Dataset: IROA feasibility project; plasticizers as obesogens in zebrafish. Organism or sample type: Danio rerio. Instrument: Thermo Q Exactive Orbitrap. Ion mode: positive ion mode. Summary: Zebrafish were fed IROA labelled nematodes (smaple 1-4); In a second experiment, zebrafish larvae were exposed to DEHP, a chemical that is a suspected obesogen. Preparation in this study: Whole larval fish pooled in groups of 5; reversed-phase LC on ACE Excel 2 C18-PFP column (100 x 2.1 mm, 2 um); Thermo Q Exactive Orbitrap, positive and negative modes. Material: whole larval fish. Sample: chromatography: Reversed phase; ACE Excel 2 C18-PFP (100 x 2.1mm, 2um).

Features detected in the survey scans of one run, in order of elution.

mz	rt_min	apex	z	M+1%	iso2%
99.014	9.48	7.2e4	-	-	-
367.269	9.48	6.6e4	-	-	-
89.507	9.48	1.8e5	-	-	-
345.227	9.48	8.9e4	1	25	-
384.295	9.48	8.8e4	1	28	-
73.532	9.48	8.0e4	-	-	-
83.517	9.48	7.0e4	-	-	-
239.125	9.49	2.0e5	1	14	-
99.080	9.49	4.5e4	-	-	-
70.514	9.49	4.0e4	-	-	-
184.115	9.50	8.4e4	-	-	-
241.142	9.50	3.7e4	-	-	-
327.216	9.51	6.2e4	-	-	-
276.144	9.51	4.4e4	-	-	-
82.019	9.51	4.2e4	-	-	-
89.507	9.51	1.8e5	-	-	-
141.091	9.51	1.1e5	1	10	-
83.517	9.51	8.4e4	-	-	-
73.532	9.52	6.7e4	-	-	-
113.017	9.52	4.9e4	-	-	-
99.014	9.53	7.5e4	-	-	-
102.008	9.53	9.1e4	-	-	-
214.122	9.55	4.2e4	-	-	-
249.109	9.55	3.7e4	-	-	-
297.167	9.57	3.9e4	-	-	-
102.064	9.58	5.5e4	-	-	-
227.128	9.59	5.7e4	-	-	-
130.159	9.59	4.8e4	-	-	-
111.537	9.60	9.3e4	-	-	-
83.517	9.60	7.3e4	-	-	-
240.193	9.61	7.3e4	-	-	-
73.532	9.61	6.8e4	-	-	-
89.507	9.61	1.9e5	-	-	-
174.185	9.61	1.3e5	1	12	-
102.061	9.61	1.0e5	-	-	-
94.546	9.61	9.1e4	-	-	-
104.532	9.61	4.3e4	-	-	-
305.123	9.62	1.9e5	1	17	-
90.548	9.62	9.3e4	-	-	-
179.106	9.62	5.2e4	-	-	-
471.256	9.62	4.4e4	-	-	-
349.114	9.62	6.2e4	1	18	-
83.037	9.62	6.0e4	-	-	-
169.086	9.63	9.6e4	1	9	-
251.088	9.63	3.8e4	-	-	-
341.157	9.64	4.0e4	-	-	-
281.135	9.65	5.2e4	-	-	-
320.207	9.65	3.6e4	-	-	-
345.227	9.66	4.7e4	1	19	-
161.096	9.66	1.2e5	1	15	-
83.517	9.67	7.3e4	-	-	-
90.550	9.68	7.0e4	-	-	-
239.127	9.68	4.6e4	-	-	-
246.132	9.69	6.4e4	-	-	-
251.088	9.69	5.0e4	-	-	-
229.107	9.69	5.5e4	-	-	-
155.106	9.70	1.3e5	1	12	-
147.062	9.70	1.3e5	-	-	-
143.106	9.70	7.4e4	-	-	-
137.096	9.70	4.0e4	-	-	-
125.096	9.70	6.4e4	-	-	-
281.099	9.70	5.3e4	-	-	-
295.151	9.70	2.1e5	1	17	-
89.507	9.70	1.8e5	-	-	-
90.521	9.70	8.7e4	-	-	-
82.019	9.70	4.1e4	-	-	-
109.101	9.71	9.7e4	-	-	-
176.107	9.71	6.5e4	-	-	-
214.122	9.71	6.0e4	-	-	-
297.167	9.71	5.9e4	-	-	-
250.201	9.71	4.5e4	-	-	-
233.174	9.72	1.8e5	-	-	-
255.156	9.72	1.5e5	1	15	-
73.532	9.72	7.2e4	-	-	-
135.554	9.72	4.8e4	-	-	-
325.124	9.72	3.8e4	-	-	-
325.161	9.73	1.1e5	1	18	-
253.141	9.73	6.6e4	-	-	-
337.161	9.73	5.5e4	1	19	-
155.090	9.73	4.6e4	-	-	-
337.126	9.74	5.1e4	1	25	-
320.207	9.74	4.5e4	-	-	-
195.137	9.74	3.6e4	-	-	-
90.505	9.75	8.3e4	-	-	-
70.514	9.75	4.4e4	-	-	-
369.189	9.77	1.2e5	1	22	-
73.532	9.77	6.4e4	-	-	-
184.123	9.77	5.3e4	-	-	-
211.097	9.77	2.0e5	1	15	-
149.059	9.77	1.7e5	1	10	-
135.080	9.77	9.6e4	-	-	-
185.023	9.78	1.7e5	-	-	-
108.536	9.78	5.8e4	-	-	-
108.518	9.78	4.7e4	-	-	-
90.507	9.78	6.5e4	-	-	-
197.117	9.81	5.6e4	-	-	-
83.517	9.81	7.2e4	-	-	-
129.091	9.82	8.7e4	-	-	-
70.514	9.82	3.8e4	-	-	-
215.127	9.82	6.3e4	-	-	-
295.152	9.83	1.3e5	1	18	-
157.122	9.83	8.3e4	-	-	-
83.517	9.83	7.4e4	-	-	-
73.532	9.83	6.9e4	-	-	-
90.507	9.84	6.1e4	-	-	-
168.016	9.84	9.9e4	-	-	-
102.061	9.84	9.2e4	-	-	-
173.117	9.84	8.3e4	-	-	-
83.517	9.85	6.6e4	-	-	-
193.973	9.86	5.3e4	-	-	-
185.117	9.86	2.1e5	1	12	-
203.127	9.86	2.1e5	1	12	-
162.067	9.86	1.6e5	2	17	-
102.008	9.86	7.8e4	-	-	-
150.559	9.86	4.3e4	-	-	-
139.111	9.87	7.0e4	-	-	-
90.550	9.88	4.8e4	-	-	-
82.022	9.88	2.1e5	-	-	-
102.006	9.88	9.5e4	-	-	-
90.503	9.88	8.2e4	-	-	-
341.157	9.88	4.0e4	-	-	-
171.138	9.89	8.4e4	-	-	-
327.216	9.89	6.9e4	1	17	-
153.127	9.90	6.0e4	-	-	-
106.029	9.90	5.4e4	-	-	-
381.187	9.91	8.0e4	1	19	-
123.116	9.91	4.2e4	-	-	-
109.042	9.92	5.7e4	-	-	-
447.292	9.92	3.8e4	1	30	-
425.311	9.92	3.8e4	1	24	-
82.022	9.93	1.9e5	-	-	-
70.514	9.93	4.1e4	-	-	-
442.336	9.93	1.0e5	1	23	-
90.507	9.93	6.1e4	-	-	-
141.127	9.93	4.2e4	-	-	-
130.522	9.94	5.5e4	-	-	-
90.549	9.94	7.8e4	-	-	-
103.037	9.94	6.4e4	-	-	-
325.124	9.94	5.1e4	-	-	-
255.121	9.95	4.1e4	-	-	-
143.064	9.95	4.0e4	-	-	-
89.507	9.95	1.9e5	-	-	-
90.506	9.95	7.3e4	-	-	-
223.169	9.96	2.6e5	1	17	-
263.162	9.96	1.4e5	1	16	-
205.158	9.96	7.8e4	1	21	-
222.146	9.96	4.6e4	-	-	-
337.161	9.96	4.0e4	-	-	-
191.104	9.97	1.9e5	-	-	-
293.076	9.97	1.7e5	1	16	-
73.532	9.97	7.6e4	-	-	-
349.140	9.97	6.5e4	-	-	-
95.044	9.98	1.1e5	-	-	-
90.506	9.98	6.4e4	-	-	-
152.016	9.99	6.5e4	-	-	-
295.151	9.99	4.7e4	-	-	-
83.037	9.99	4.5e4	-	-	-
151.112	10.00	1.6e5	-	-	-
200.164	10.00	7.9e4	-	-	-
102.063	10.00	4.8e4	-	-	-
602.208	10.00	6.0e4	-	-	-
160.530	10.00	4.8e4	-	-	-
139.018	10.00	1.9e5	-	-	-
223.551	10.00	1.5e5	-	-	-
91.054	10.00	1.2e5	-	-	-
108.536	10.00	9.6e4	-	-	-
164.028	10.00	9.3e4	-	-	-
143.031	10.00	7.0e4	-	-	-
277.027	10.00	4.5e4	-	-	-
131.533	10.00	3.7e4	-	-	-
172.057	10.01	1.7e5	-	-	-
413.639	10.01	1.2e5	2	39	-
175.536	10.01	9.6e4	-	-	-
118.065	10.01	9.5e4	-	-	-
164.069	10.01	9.1e4	-	-	-
140.538	10.01	8.0e4	-	-	-
143.555	10.01	4.6e4	-	-	-
343.126	10.01	3.8e4	-	-	-
238.143	10.01	3.7e4	-	-	-
183.021	10.01	3.6e4	-	-	-
107.049	10.01	2.2e5	-	-	-
160.550	10.01	1.9e5	-	-	-
201.054	10.01	1.5e5	2	29	-
601.208	10.01	1.5e5	-	-	-
585.238	10.01	1.3e5	1	36	-
320.089	10.01	1.3e5	-	-	-
346.069	10.01	1.2e5	-	-	-
221.093	10.01	1.1e5	-	-	-
77.038	10.01	1.0e5	-	-	-
121.065	10.01	9.2e4	-	-	-
582.234	10.01	8.6e4	2	56	-
181.825	10.01	8.1e4	-	-	-
155.022	10.01	7.4e4	-	-	-
379.117	10.01	5.8e4	-	-	-
441.670	10.01	5.7e4	2	58	-
164.047	10.01	4.5e4	-	-	-
165.550	10.01	4.3e4	-	-	-
168.535	10.01	4.1e4	-	-	-
109.065	10.01	4.0e4	-	-	-
248.052	10.01	2.1e5	-	-	-
